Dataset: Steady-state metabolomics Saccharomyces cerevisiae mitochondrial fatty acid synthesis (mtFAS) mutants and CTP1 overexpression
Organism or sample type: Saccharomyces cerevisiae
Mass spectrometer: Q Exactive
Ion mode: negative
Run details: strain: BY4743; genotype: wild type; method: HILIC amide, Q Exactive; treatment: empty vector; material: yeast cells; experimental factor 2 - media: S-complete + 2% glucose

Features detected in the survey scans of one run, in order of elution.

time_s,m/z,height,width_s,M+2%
377,348.983,2.3e6,5,9
378,333.009,9.3e6,6,-
379,134.048,1.8e6,22,-
380,85.005,1.8e6,2,-
380,89.025,1.9e6,13,-
381,147.067,3.1e6,9,-
381,106.042,2.8e6,1,-
382,239.988,1.5e6,6,-
383,136.892,4.3e6,16,-
383,135.895,1.6e6,16,-
384,176.003,2.2e6,8,-
384,98.025,1.7e6,9,-
386,133.051,2.3e6,17,-
386,132.868,1.4e6,16,-
389,187.010,1.6e6,30,-
390,389.193,1.5e6,5,-
391,184.010,1.5e6,33,-
391,231.135,1.6e6,6,-
392,201.026,4.3e6,30,-
393,96.960,1.9e6,4,-
393,135.032,1.8e6,29,-
393,107.045,2.4e6,18,-
394,120.057,4.9e6,17,-
394,83.025,3.5e6,4,-
395,133.053,1.9e6,3,-
396,385.179,1.5e6,3,-
396,144.103,2.3e6,8,-
397,130.041,7.0e6,19,-
397,91.030,6.1e6,18,-
397,133.053,1.8e6,9,-
398,215.083,2.7e6,8,-
398,145.052,4.6e6,18,-
398,83.025,3.8e6,9,-
399,408.097,2.7e6,7,4
399,88.041,4.4e6,5,-
399,318.029,3.8e6,6,-
400,243.081,1.5e6,5,-
405,109.041,7.5e6,14,-
405,83.025,3.0e6,2,-
405,172.062,5.5e6,4,-
405,231.018,1.5e6,7,-
405,157.052,4.3e6,16,-
405,121.052,2.6e6,22,-
406,317.081,2.9e6,5,-
406,133.052,1.6e6,2,-
406,98.025,2.1e6,9,-
407,83.025,2.9e6,2,-
407,192.067,3.9e6,11,-
408,406.118,1.6e6,6,-
408,390.144,1.5e6,9,-
409,109.041,8.2e6,5,-
409,133.053,1.8e6,2,-
409,74.025,3.7e6,7,-
409,116.036,4.1e6,5,-
410,116.929,6.9e6,30,-
410,188.039,4.2e6,3,-
410,180.067,3.2e6,6,-
410,111.020,2.7e6,4,-
410,103.056,2.2e6,11,-
410,288.060,2.1e6,5,-
410,135.895,1.4e6,3,-
410,445.129,3.2e6,7,-
411,429.154,3.0e6,7,-
411,219.077,1.5e6,8,-
411,241.008,2.6e6,2,-
411,191.083,2.3e6,2,-
411,268.999,1.8e6,5,-
411,217.119,1.8e6,5,-
411,308.010,1.7e6,6,-
411,315.120,1.7e6,2,-
411,205.089,1.6e6,2,-
411,672.177,1.5e6,3,-
411,132.868,8.4e6,3,-
411,134.865,5.2e6,3,-
411,136.892,4.3e6,2,-
411,123.902,4.0e6,4,-
411,142.066,3.8e6,10,-
411,157.062,3.3e6,4,-
411,136.863,3.3e6,2,-
411,272.997,3.3e6,2,-
411,115.921,3.1e6,3,-
411,259.018,2.4e6,2,-
411,209.049,2.0e6,3,-
411,100.934,1.9e6,3,-
411,75.009,1.8e6,6,-
411,165.069,1.4e6,9,-
411,194.974,1.8e6,6,-
412,242.003,5.0e6,2,-
412,148.049,4.5e6,11,-
412,423.089,1.8e6,5,-
412,633.166,1.7e6,5,-
412,159.093,7.7e6,11,-
412,83.025,3.0e6,2,-
412,594.155,1.9e6,6,-
412,204.080,1.6e6,8,-
412,424.081,1.6e6,9,-
412,186.056,1.9e6,10,-
413,231.078,4.3e6,11,-
413,72.009,2.2e6,11,-
413,205.089,1.8e6,4,-
